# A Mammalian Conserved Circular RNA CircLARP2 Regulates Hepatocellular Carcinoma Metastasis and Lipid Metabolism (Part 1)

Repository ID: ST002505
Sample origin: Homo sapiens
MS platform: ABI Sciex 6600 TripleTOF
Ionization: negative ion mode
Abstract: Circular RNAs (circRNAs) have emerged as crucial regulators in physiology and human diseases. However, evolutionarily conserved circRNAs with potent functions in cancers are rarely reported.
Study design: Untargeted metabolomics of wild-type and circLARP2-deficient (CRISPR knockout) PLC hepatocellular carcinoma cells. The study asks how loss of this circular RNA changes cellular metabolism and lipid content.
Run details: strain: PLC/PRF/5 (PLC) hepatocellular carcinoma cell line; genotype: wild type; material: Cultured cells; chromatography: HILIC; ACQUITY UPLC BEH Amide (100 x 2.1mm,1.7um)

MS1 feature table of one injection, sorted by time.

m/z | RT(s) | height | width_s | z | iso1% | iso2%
311.097 | 404 | 3.7e3 | 4 | - | - | -
371.123 | 404 | 3.3e3 | 4 | - | - | -
145.061 | 404 | 2.7e3 | 4 | - | - | -
250.007 | 404 | 1.8e3 | 8 | - | - | -
260.260 | 404 | 1.4e3 | 3 | - | - | -
510.117 | 404 | 1.4e3 | 5 | - | - | -
452.088 | 404 | 1.0e3 | 4 | - | - | -
148.032 | 405 | 3.1e3 | 10 | - | - | -
806.133 | 405 | 2.0e3 | 4 | 1 | 31 | -
103.040 | 405 | 1.6e3 | 11 | - | - | -
381.053 | 405 | 1.6e3 | 6 | - | - | -
391.570 | 405 | 1.5e3 | 2 | - | - | -
101.024 | 405 | 1.5e3 | 12 | - | - | -
380.055 | 405 | 1.3e3 | 10 | - | - | -
196.052 | 405 | 1.1e3 | 7 | - | - | -
331.044 | 406 | 4.5e3 | 6 | - | - | -
180.067 | 406 | 1.4e3 | 20 | - | - | -
358.124 | 406 | 1.2e3 | 10 | - | - | -
214.050 | 407 | 1.3e3 | 9 | - | - | -
767.370 | 408 | 4.3e3 | 6 | - | - | -
503.127 | 408 | 3.9e3 | 6 | 1 | 24 | -
432.208 | 408 | 1.9e3 | 10 | 1 | 26 | -
364.118 | 408 | 1.4e3 | 6 | - | - | -
444.172 | 408 | 1.3e3 | 5 | - | - | -
309.080 | 408 | 1.1e3 | 6 | - | - | -
572.079 | 408 | 1.1e3 | 4 | - | - | -
673.228 | 408 | 1.1e3 | 5 | - | - | -
686.100 | 408 | 2.9e3 | 5 | 1 | 27 | -
137.035 | 408 | 2.4e3 | 12 | - | - | -
345.143 | 408 | 2.0e3 | 5 | - | - | -
633.086 | 408 | 1.3e3 | 4 | - | - | -
176.043 | 408 | 1.3e3 | 5 | - | - | -
387.161 | 408 | 1.2e3 | 5 | - | - | -
696.142 | 409 | 6.3e3 | 4 | 1 | 26 | -
490.212 | 409 | 4.2e3 | 5 | 1 | 29 | -
421.158 | 409 | 3.4e3 | 4 | 1 | 23 | -
110.072 | 409 | 1.1e3 | 10 | - | - | -
718.127 | 410 | 1.3e3 | 4 | 1 | 30 | -
508.110 | 410 | 1.2e3 | 7 | 1 | 38 | -
332.109 | 410 | 1.1e3 | 7 | - | - | -
